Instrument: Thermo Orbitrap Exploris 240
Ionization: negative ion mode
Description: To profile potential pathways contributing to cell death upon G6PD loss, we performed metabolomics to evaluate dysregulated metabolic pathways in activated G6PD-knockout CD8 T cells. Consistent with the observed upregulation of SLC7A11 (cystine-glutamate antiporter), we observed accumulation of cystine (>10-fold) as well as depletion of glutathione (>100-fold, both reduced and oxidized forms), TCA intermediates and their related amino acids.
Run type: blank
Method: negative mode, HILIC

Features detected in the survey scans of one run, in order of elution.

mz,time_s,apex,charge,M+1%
334.911,211,1.3e4,-,-
166.051,211,1.2e4,-,-
365.880,211,1.2e4,-,-
212.970,211,1.1e4,-,-
340.924,211,1.0e4,-,-
326.901,211,9.7e3,-,-
180.067,211,7.3e3,-,-
360.888,212,8.5e4,-,-
336.870,212,2.9e4,-,-
376.862,212,1.8e4,-,-
520.813,212,1.7e4,-,-
311.296,212,1.6e4,-,-
225.008,212,1.0e4,-,-
514.835,212,1.0e4,-,-
558.798,212,9.3e3,-,-
156.955,212,9.2e3,-,-
304.870,212,8.2e3,-,-
642.092,212,7.4e3,-,-
426.859,214,4.5e4,-,-
282.911,214,2.8e4,-,-
399.872,214,1.6e4,-,-
419.858,214,1.1e4,-,-
248.084,214,7.5e3,-,-
185.112,214,7.3e3,-,-
161.957,214,5.3e3,-,-
260.929,215,5.1e4,-,-
321.895,215,2.4e4,-,-
498.832,215,1.9e4,-,-
210.914,215,1.3e4,-,-
276.903,215,1.1e4,-,-
435.861,215,7.7e3,-,-
504.837,216,2.3e4,-,-
121.016,216,1.6e4,-,-
283.253,216,1.4e4,-,-
397.876,216,1.4e4,-,-
176.929,216,1.3e4,-,-
235.954,216,1.2e4,-,-
536.817,216,1.0e4,-,-
719.319,216,9.9e3,-,-
542.822,216,9.7e3,-,-
